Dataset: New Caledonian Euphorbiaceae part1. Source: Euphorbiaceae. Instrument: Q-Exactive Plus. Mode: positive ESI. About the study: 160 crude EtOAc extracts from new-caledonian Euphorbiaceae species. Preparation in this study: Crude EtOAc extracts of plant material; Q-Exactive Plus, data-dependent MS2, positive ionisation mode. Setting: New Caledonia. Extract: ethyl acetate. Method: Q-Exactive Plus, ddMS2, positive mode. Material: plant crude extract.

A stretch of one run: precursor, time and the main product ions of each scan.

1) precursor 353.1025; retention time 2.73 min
-----
71.013(9)
91.055(13)
105.034(100)
114.092(6)
160.052(6)
161.060(29)
185.060(9)
187.039(15)
203.070(14)
213.055(7)
231.065(15)
257.044(8)
275.055(4)
335.092(18)
-----

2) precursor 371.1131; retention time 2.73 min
-----
85.029(8)
105.034(100)
123.044(10)
147.044(4)
159.044(5)
161.060(8)
175.075(5)
177.055(7)
185.060(6)
187.039(4)
189.055(11)
203.070(4)
213.055(6)
-----

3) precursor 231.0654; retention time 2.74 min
-----
55.018(11)
71.013(7)
81.034(8)
105.034(100)
106.037(5)
109.029(20)
157.065(6)
161.059(22)
175.075(11)
185.059(23)
203.070(16)
213.054(20)
231.065(31)
-----

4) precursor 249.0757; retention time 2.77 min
-----
53.039(5)
69.034(22)
81.034(100)
97.029(6)
99.044(6)
105.034(92)
106.037(5)
109.029(43)
123.044(6)
161.059(4)
249.075(9)
-----

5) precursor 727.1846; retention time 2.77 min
-----
105.034(13)
123.044(5)
159.005(5)
177.015(8)
185.042(7)
321.058(21)
339.069(5)
429.115(100)
430.118(9)
521.141(5)
547.120(5)
-----

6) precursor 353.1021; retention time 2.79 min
-----
71.013(10)
105.034(100)
160.052(5)
161.060(31)
175.075(4)
185.060(8)
187.039(14)
203.070(12)
213.054(6)
231.065(16)
-----

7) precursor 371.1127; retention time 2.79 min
-----
85.029(7)
105.034(100)
123.044(11)
149.060(4)
159.044(5)
161.059(9)
175.075(5)
177.054(6)
185.059(6)
189.054(12)
203.070(5)
213.054(6)
-----

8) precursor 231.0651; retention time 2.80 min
-----
55.018(14)
71.013(9)
81.034(12)
105.034(100)
109.029(22)
129.070(5)
157.065(8)
161.059(29)
175.075(15)
185.059(33)
189.055(5)
203.070(19)
213.054(25)
231.065(35)
-----

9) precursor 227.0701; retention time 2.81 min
-----
55.019(8)
97.065(3)
105.034(7)
129.070(4)
153.070(10)
157.065(9)
167.070(4)
171.080(8)
181.065(19)
185.060(9)
199.075(16)
209.059(48)
210.063(5)
227.070(100)
-----

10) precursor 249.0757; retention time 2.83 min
-----
53.039(7)
69.034(22)
81.034(100)
82.037(4)
97.029(5)
99.044(7)
105.034(96)
106.037(5)
109.028(44)
123.044(6)
161.059(6)
249.075(10)
-----

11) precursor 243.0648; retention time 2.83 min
-----
121.028(7)
133.028(100)
134.031(6)
151.039(12)
243.065(22)
-----

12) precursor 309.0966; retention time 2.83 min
-----
69.034(7)
105.034(20)
107.049(4)
121.028(10)
147.044(100)
148.047(5)
-----

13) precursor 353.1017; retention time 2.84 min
-----
71.013(10)
105.034(100)
160.051(5)
161.059(30)
185.059(9)
187.039(14)
203.070(12)
213.054(7)
231.065(15)
-----

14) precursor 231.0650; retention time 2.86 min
-----
55.019(15)
71.013(9)
81.034(11)
105.034(100)
109.029(20)
147.080(5)
157.065(8)
161.060(30)
175.075(15)
185.060(30)
189.055(5)
203.070(18)
213.054(24)
231.065(35)
-----

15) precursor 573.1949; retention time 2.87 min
-----
95.011(16)
105.034(34)
114.092(21)
141.052(17)
181.047(50)
232.071(52)
289.068(51)
289.104(29)
291.121(19)
307.079(75)
363.105(16)
415.136(31)
433.149(23)
573.194(100)
-----

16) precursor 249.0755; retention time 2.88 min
-----
53.039(7)
69.034(22)
71.050(4)
81.034(100)
97.029(6)
99.044(7)
105.034(94)
106.037(4)
109.029(45)
123.044(7)
127.039(4)
249.075(10)
-----

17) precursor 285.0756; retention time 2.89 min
-----
91.055(78)
133.065(9)
165.018(46)
165.069(8)
179.034(6)
183.029(100)
193.065(6)
194.021(11)
207.028(6)
211.075(7)
221.060(9)
253.085(11)
267.065(21)
285.075(57)
-----

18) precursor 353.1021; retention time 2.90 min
-----
71.013(8)
105.034(100)
160.051(5)
161.059(29)
175.075(5)
185.060(8)
187.039(13)
203.070(13)
213.054(6)
231.065(13)
-----

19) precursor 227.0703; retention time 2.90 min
-----
55.019(9)
69.070(3)
105.034(4)
129.070(3)
153.070(8)
157.065(9)
167.070(6)
171.080(8)
181.064(16)
185.059(9)
199.075(15)
209.059(49)
210.063(6)
227.070(100)
-----

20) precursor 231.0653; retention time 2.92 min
-----
55.019(15)
71.013(9)
81.034(11)
105.034(100)
106.037(5)
109.029(19)
147.080(5)
157.065(6)
161.060(25)
175.075(14)
185.060(28)
203.070(16)
213.055(22)
231.065(34)
-----

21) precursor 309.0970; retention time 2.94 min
-----
69.034(11)
105.034(17)
123.044(4)
127.039(5)
147.044(100)
148.047(5)
-----

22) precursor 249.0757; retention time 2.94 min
-----
53.039(6)
69.034(22)
81.034(100)
85.029(5)
97.029(5)
99.044(7)
105.034(98)
109.029(43)
123.044(6)
127.039(4)
161.059(6)
249.075(10)
-----

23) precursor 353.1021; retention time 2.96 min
-----
71.013(8)
105.034(100)
161.060(25)
175.075(5)
185.059(8)
187.039(11)
203.070(12)
213.054(5)
231.065(13)
-----

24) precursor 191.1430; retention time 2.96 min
-----
69.034(18)
93.070(13)
95.086(13)
107.086(48)
109.101(33)
121.101(36)
131.085(27)
133.101(73)
135.080(29)
145.101(14)
147.117(15)
149.132(26)
173.132(53)
191.143(100)
-----

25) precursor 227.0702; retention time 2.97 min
-----
55.018(8)
64.083(5)
69.070(4)
105.034(5)
107.086(4)
153.070(7)
157.065(10)
171.080(7)
181.065(17)
185.059(10)
199.075(15)
209.059(48)
210.063(5)
227.070(100)
-----

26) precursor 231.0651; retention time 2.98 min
-----
55.019(10)
71.013(6)
81.034(10)
105.034(100)
106.037(5)
109.029(21)
157.065(5)
161.060(17)
175.075(10)
185.060(20)
189.054(5)
203.070(12)
213.055(15)
231.065(33)
-----

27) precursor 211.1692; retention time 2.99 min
-----
69.070(15)
81.070(18)
83.050(13)
95.086(35)
107.086(21)
109.065(14)
109.101(100)
119.086(17)
123.080(15)
133.101(19)
135.117(73)
137.096(19)
151.148(16)
175.148(16)
-----

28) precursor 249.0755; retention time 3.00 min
-----
53.039(8)
69.034(21)
81.034(98)
97.029(6)
99.044(7)
105.034(100)
109.029(43)
123.044(6)
127.039(4)
249.075(9)
-----

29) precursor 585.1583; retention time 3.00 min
-----
97.029(5)
105.034(35)
107.049(24)
109.029(5)
127.039(5)
177.016(10)
211.021(5)
213.037(100)
249.075(9)
289.068(13)
-----

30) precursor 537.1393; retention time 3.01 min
-----
105.034(100)
106.037(4)
271.060(4)
283.060(19)
295.060(31)
337.070(11)
367.081(5)
379.082(5)
389.102(8)
397.092(7)
415.102(11)
417.097(28)
418.100(4)
-----

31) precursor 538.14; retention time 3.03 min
-----
105.034(100)
106.037(13)
283.060(16)
284.064(6)
295.060(24)
296.063(10)
337.070(7)
389.102(5)
397.092(5)
415.102(8)
416.106(4)
417.097(18)
418.100(11)
-----

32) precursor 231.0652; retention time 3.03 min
-----
81.034(11)
105.034(100)
106.037(5)
109.029(25)
185.060(4)
231.065(27)
-----

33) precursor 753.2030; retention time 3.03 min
-----
81.034(6)
85.029(7)
97.029(12)
105.034(100)
109.029(9)
123.044(22)
127.039(5)
145.028(26)
151.038(8)
175.039(43)
177.054(99)
189.054(6)
207.065(6)
-----

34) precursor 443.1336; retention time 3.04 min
-----
105.034(49)
145.028(41)
177.054(100)
178.058(5)
-----

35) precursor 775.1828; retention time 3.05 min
-----
105.034(34)
109.029(5)
123.044(13)
145.028(4)
177.055(41)
199.036(100)
200.040(5)
211.021(54)
387.069(8)
-----

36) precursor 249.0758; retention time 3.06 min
-----
53.039(7)
69.034(21)
81.034(92)
97.029(6)
99.044(7)
105.034(100)
106.037(5)
109.029(41)
123.044(6)
127.039(5)
249.075(8)
-----

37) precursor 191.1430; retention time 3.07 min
-----
69.034(8)
95.086(12)
107.086(17)
109.065(7)
121.101(13)
131.085(11)
133.101(13)
135.080(16)
145.101(7)
147.117(8)
149.096(13)
149.132(9)
173.132(41)
191.143(100)
-----

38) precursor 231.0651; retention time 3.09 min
-----
81.034(11)
105.034(100)
106.037(5)
109.029(25)
231.065(27)
-----

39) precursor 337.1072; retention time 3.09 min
-----
81.034(17)
105.034(94)
106.037(4)
109.029(35)
145.065(5)
159.080(6)
187.075(6)
197.059(7)
215.070(5)
231.065(100)
232.068(7)
-----

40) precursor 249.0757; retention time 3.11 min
-----
53.039(7)
69.034(21)
81.034(100)
97.029(6)
99.044(6)
105.034(96)
106.037(5)
109.029(41)
123.044(6)
127.039(5)
161.059(5)
249.075(11)
-----

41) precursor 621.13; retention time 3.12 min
-----
105.034(35)
107.049(26)
109.029(4)
127.039(4)
249.013(100)
249.074(11)
250.017(4)
289.068(19)
-----

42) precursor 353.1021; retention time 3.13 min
-----
71.013(8)
105.034(100)
160.052(4)
161.060(24)
185.060(7)
187.039(12)
203.070(10)
213.054(5)
231.065(14)
-----

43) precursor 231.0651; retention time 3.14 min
-----
81.034(12)
105.034(100)
106.037(4)
109.029(24)
161.060(7)
185.060(7)
203.070(5)
213.055(6)
231.065(28)
-----

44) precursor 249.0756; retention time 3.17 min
-----
53.039(7)
69.034(21)
71.050(4)
81.034(96)
97.029(6)
99.044(6)
105.034(100)
106.037(6)
109.029(40)
123.044(7)
161.059(5)
249.074(9)
-----

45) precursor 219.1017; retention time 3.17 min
-----
129.070(14)
131.086(27)
141.070(13)
157.065(17)
158.073(7)
159.080(28)
169.065(12)
174.067(45)
175.075(11)
186.067(12)
189.091(100)
190.095(8)
201.091(40)
219.101(39)
-----

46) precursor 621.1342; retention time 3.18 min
-----
85.029(5)
105.034(49)
107.049(18)
109.028(4)
114.091(5)
127.039(5)
189.055(9)
249.013(100)
249.075(11)
289.068(17)
-----

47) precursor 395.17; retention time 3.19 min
-----
98.097(100)
182.154(16)
311.117(52)
312.119(5)
-----

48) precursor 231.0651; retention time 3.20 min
-----
55.018(5)
64.093(7)
81.034(9)
105.034(100)
106.037(6)
109.029(21)
161.060(9)
175.075(6)
185.060(11)
203.070(8)
213.054(8)
231.065(27)
-----

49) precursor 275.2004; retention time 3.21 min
-----
67.055(24)
81.034(25)
81.070(40)
93.070(39)
95.086(30)
105.070(51)
107.086(28)
119.086(53)
121.101(23)
131.049(100)
133.101(54)
145.101(21)
147.117(31)
275.200(52)
-----

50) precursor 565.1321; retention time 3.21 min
-----
105.034(27)
109.028(5)
123.044(13)
131.049(6)
289.068(7)
429.115(100)
430.119(12)
-----

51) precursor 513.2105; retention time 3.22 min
-----
105.034(32)
106.037(7)
123.044(6)
245.081(7)
246.085(10)
307.078(100)
308.082(8)
513.207(21)
-----

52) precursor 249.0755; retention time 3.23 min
-----
53.039(7)
69.034(20)
71.050(4)
81.034(100)
97.029(5)
99.044(6)
105.034(91)
106.037(4)
109.029(44)
123.044(5)
127.039(4)
249.075(9)
-----

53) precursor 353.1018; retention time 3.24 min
-----
71.013(8)
105.034(100)
160.052(4)
161.060(26)
185.060(7)
187.039(13)
203.070(12)
213.054(6)
231.065(14)
-----

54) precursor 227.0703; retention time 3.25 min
-----
55.019(8)
105.034(4)
129.070(3)
143.085(3)
153.070(8)
157.065(10)
167.071(2)
171.081(8)
181.065(18)
185.060(10)
199.075(16)
209.060(46)
210.063(6)
227.070(100)
-----

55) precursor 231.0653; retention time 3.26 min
-----
55.019(10)
71.013(6)
81.034(9)
105.034(100)
106.037(6)
109.029(19)
161.060(17)
175.075(9)
185.059(17)
203.070(11)
213.054(15)
231.065(29)
-----

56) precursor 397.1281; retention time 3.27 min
-----
69.034(5)
103.055(12)
105.034(39)
131.049(100)
132.052(5)
-----

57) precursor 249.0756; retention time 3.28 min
-----
53.039(6)
69.034(21)
81.034(100)
82.037(4)
99.044(6)
105.034(89)
109.029(40)
123.044(6)
127.039(5)
161.060(8)
185.060(6)
249.075(11)
-----

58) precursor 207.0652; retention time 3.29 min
-----
57.034(9)
79.055(9)
85.029(15)
105.034(100)
106.037(4)
123.044(12)
149.060(8)
161.060(9)
177.055(11)
207.065(5)
-----

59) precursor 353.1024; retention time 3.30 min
-----
71.013(8)
105.034(100)
123.044(6)
160.052(4)
161.060(23)
185.060(7)
187.039(11)
203.070(11)
213.055(6)
231.065(14)
-----

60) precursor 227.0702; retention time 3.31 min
-----
55.019(9)
105.034(10)
129.070(3)
153.070(9)
157.065(9)
171.081(8)
181.065(19)
185.060(11)
199.075(18)
209.060(51)
210.063(6)
227.070(100)
-----

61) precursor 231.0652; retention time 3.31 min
-----
55.019(12)
71.013(7)
81.034(9)
105.034(100)
106.037(5)
109.029(22)
157.065(6)
160.052(4)
161.060(24)
175.075(13)
185.060(27)
203.070(15)
213.054(21)
231.065(32)
-----

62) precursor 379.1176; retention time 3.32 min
-----
103.054(15)
105.034(34)
131.049(100)
132.052(4)
-----

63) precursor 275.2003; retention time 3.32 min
-----
67.055(28)
79.055(24)
81.070(41)
91.055(35)
93.070(31)
95.086(30)
105.070(71)
107.086(37)
119.086(69)
131.049(66)
133.101(100)
145.101(33)
147.117(66)
275.200(91)
-----

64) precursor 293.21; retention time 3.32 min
-----
67.055(13)
69.070(11)
81.070(25)
93.070(13)
95.086(16)
97.101(11)
105.034(11)
105.070(10)
107.086(20)
119.086(13)
121.101(11)
131.049(100)
133.101(13)
275.200(16)
-----

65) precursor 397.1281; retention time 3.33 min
-----
103.055(11)
105.034(38)
131.049(100)
132.052(5)
-----

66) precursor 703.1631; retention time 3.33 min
-----
81.034(6)
85.029(4)
97.029(7)
105.034(74)
109.029(9)
123.044(33)
127.039(5)
131.049(6)
175.000(5)
249.076(12)
289.068(11)
315.047(100)
316.050(6)
-----

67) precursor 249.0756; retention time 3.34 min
-----
53.039(7)
69.034(22)
81.034(96)
95.013(5)
97.029(4)
99.044(7)
105.034(100)
109.029(41)
123.044(6)
127.039(4)
161.060(4)
249.074(9)
-----

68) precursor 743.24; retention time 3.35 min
-----
103.054(4)
105.034(27)
131.049(100)
132.052(12)
-----

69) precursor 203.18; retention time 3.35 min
-----
81.070(29)
93.070(9)
95.086(52)
105.070(20)
107.086(32)
109.101(35)
119.086(23)
121.101(17)
133.101(22)
147.117(54)
161.132(20)
175.075(8)
175.148(9)
203.179(100)
-----

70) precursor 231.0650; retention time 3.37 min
-----
55.019(10)
71.013(6)
81.034(10)
105.034(100)
106.037(6)
109.029(20)
157.064(6)
161.059(19)
175.075(11)
185.059(23)
189.054(5)
203.070(14)
213.054(17)
231.065(32)
-----

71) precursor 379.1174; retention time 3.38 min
-----
103.054(16)
105.034(40)
131.049(100)
132.052(5)
-----

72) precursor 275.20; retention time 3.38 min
-----
69.034(19)
81.070(16)
91.055(15)
93.070(13)
95.086(16)
105.070(27)
107.086(13)
119.086(25)
121.101(12)
131.049(100)
133.101(34)
145.101(12)
147.117(27)
275.200(34)
-----

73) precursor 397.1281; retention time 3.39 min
-----
103.054(10)
105.034(39)
131.049(100)
132.052(5)
-----

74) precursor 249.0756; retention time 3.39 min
-----
53.039(7)
64.090(7)
69.034(22)
81.034(95)
97.029(6)
99.044(6)
105.034(100)
106.037(4)
109.029(44)
123.044(7)
161.060(5)
221.096(4)
-----

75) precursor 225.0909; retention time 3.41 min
-----
55.019(19)
91.055(31)
103.055(14)
105.034(10)
109.029(18)
115.054(49)
117.070(12)
119.049(9)
147.044(49)
179.085(32)
197.096(60)
207.079(8)
210.067(9)
225.091(100)
-----

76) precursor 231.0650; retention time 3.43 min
-----
55.019(7)
71.013(6)
81.034(8)
105.034(100)
106.037(5)
109.029(17)
161.060(14)
175.075(7)
185.059(14)
203.070(9)
213.055(11)
231.065(24)
-----

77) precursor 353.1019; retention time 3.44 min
-----
71.013(8)
105.034(100)
160.052(4)
161.060(26)
185.060(8)
187.039(14)
203.070(12)
213.055(6)
231.065(14)
-----

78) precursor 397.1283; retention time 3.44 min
-----
69.034(5)
103.054(12)
105.034(39)
131.049(100)
132.052(5)
-----

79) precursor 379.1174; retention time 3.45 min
-----
103.054(15)
105.034(32)
131.049(100)
132.052(4)
-----

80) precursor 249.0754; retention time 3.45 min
-----
53.039(8)
69.034(27)
81.034(96)
99.044(5)
105.034(100)
106.037(5)
109.029(44)
115.054(26)
123.044(6)
127.039(5)
171.044(14)
193.101(7)
203.087(5)
221.096(28)
-----

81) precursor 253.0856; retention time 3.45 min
-----
91.055(23)
115.054(10)
123.044(100)
131.049(49)
143.049(37)
147.044(14)
175.039(69)
179.085(10)
197.096(13)
207.080(14)
211.075(14)
225.090(16)
235.075(41)
253.086(65)
-----

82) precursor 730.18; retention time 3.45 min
-----
103.054(6)
105.034(27)
131.049(100)
132.052(13)
211.021(10)
419.110(23)
420.113(9)
-----

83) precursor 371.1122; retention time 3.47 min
-----
85.029(6)
105.034(100)
123.044(12)
137.060(5)
147.044(4)
159.044(4)
161.060(8)
175.075(5)
177.054(5)
185.060(5)
189.054(10)
203.070(4)
213.054(5)
-----

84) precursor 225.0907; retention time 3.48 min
-----
55.019(19)
91.055(36)
103.054(15)
105.034(27)
109.029(20)
115.054(46)
117.070(12)
119.049(8)
147.044(54)
179.085(33)
197.096(70)
207.079(10)
210.067(9)
225.091(100)
-----

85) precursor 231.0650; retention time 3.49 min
-----
55.018(5)
71.013(4)
81.034(9)
105.034(100)
106.037(5)
109.029(24)
157.065(4)
161.060(12)
175.075(7)
185.059(14)
203.070(8)
213.055(12)
231.065(27)
-----

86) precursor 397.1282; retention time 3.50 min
-----
103.054(10)
105.034(39)
131.049(100)
132.052(5)
-----

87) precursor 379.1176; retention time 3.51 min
-----
103.055(15)
105.034(34)
131.049(100)
132.052(5)
-----

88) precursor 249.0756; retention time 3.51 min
-----
53.039(6)
69.034(23)
71.050(4)
81.034(91)
97.029(5)
99.044(6)
105.034(100)
109.029(41)
115.055(5)
123.044(6)
127.039(4)
161.060(4)
221.096(4)
249.075(7)
-----

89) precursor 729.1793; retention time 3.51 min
-----
103.054(4)
105.033(22)
131.049(100)
132.052(4)
211.021(9)
419.109(18)
-----

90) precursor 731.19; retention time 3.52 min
-----
103.054(5)
105.034(26)
106.037(6)
131.049(100)
132.052(33)
211.021(9)
419.110(10)
420.113(12)
-----

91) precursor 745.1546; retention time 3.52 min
-----
103.054(5)
105.034(23)
131.049(100)
132.052(5)
227.016(9)
419.110(11)
-----
